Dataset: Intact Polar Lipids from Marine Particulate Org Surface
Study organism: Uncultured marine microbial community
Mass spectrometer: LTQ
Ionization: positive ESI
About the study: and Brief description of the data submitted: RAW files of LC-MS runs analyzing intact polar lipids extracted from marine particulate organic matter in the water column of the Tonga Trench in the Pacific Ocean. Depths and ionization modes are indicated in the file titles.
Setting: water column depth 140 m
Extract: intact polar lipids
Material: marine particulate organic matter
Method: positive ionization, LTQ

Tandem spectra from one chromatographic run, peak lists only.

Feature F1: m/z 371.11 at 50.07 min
328.965  100
194.959  36
310.960  27
352.940  23
294.936  12
268.988  8
235.055  4
116.862  4
203.123  3
252.880  3

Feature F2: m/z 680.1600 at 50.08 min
663.380  100
626.980  32
669.939  27
486.916  6
661.686  6
606.830  5
644.730  4
626.204  4

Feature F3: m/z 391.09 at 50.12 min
148.974  100
279.046  38
166.975  28
372.056  15
113.000  7

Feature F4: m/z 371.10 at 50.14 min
328.962  100
195.011  24
310.971  18
352.999  14
295.009  8
268.957  4
177.129  3
133.054  3

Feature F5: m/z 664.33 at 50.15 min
608.306  100
552.337  38
607.335  15
551.310  10
496.283  3

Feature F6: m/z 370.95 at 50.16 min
328.993  100
194.929  39
310.948  27
353.008  26
294.923  14
268.889  8
324.383  5
235.080  4
116.878  4

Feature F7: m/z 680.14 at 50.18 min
669.939  100
663.450  64
626.950  23
607.029  13
661.205  11
662.465  9
623.082  9
647.801  8
353.165  7
396.465  7
670.979  7
317.369  7
625.890  6
291.223  6
375.106  6
608.049  5
567.187  4
335.071  4
221.075  4
330.757  4
678.466  4
413.189  4
644.828  4
621.643  3
620.646  3
274.193  3

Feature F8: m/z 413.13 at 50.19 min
301.127  100
216.984  35
218.040  27
170.981  8
189.033  8
302.190  7
395.121  6
394.008  5
371.021  3
219.016  3

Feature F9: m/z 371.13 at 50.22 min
133.040  100
283.223  59
176.978  56
327.229  40
221.090  40
315.184  19
328.207  18
194.959  17
329.076  16
353.082  15
265.010  14
239.226  10
277.335  9
343.215  9
253.863  7
116.999  7
119.076  6
240.828  5
145.981  5
183.124  3

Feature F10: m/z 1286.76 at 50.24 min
1253.770  100
1258.802  89
1265.455  80
1245.190  64
1263.254  64
1260.579  53
1234.790  51
1251.806  45
1206.584  43
1186.493  39
1256.258  37
1108.608  36
1201.281  36
1171.166  35
1219.609  30
1165.463  30
1242.799  27
597.136  27
1259.833  26
1158.312  25
1187.406  25
1068.308  24
1268.425  22
1247.338  21
629.170  21
1137.268  21
1153.372  20
1207.628  19
916.503  19
1173.500  18
1224.459  17
1252.787  17
1225.615  17
1148.106  16
1082.647  16
1139.045  16

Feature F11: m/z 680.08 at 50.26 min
669.969  100
663.401  33
627.041  17
661.455  14
606.853  14
607.476  13
352.852  11
623.154  10
660.747  10
648.284  10
291.142  9
330.839  9
644.927  6
567.229  5
652.405  5
662.446  5
396.856  5
671.142  4
638.949  4
486.950  4
511.362  4
618.506  4
626.284  3
199.069  3
625.444  3
485.383  3

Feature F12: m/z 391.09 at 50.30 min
148.952  100
278.980  38
166.929  26
371.979  14
112.943  7
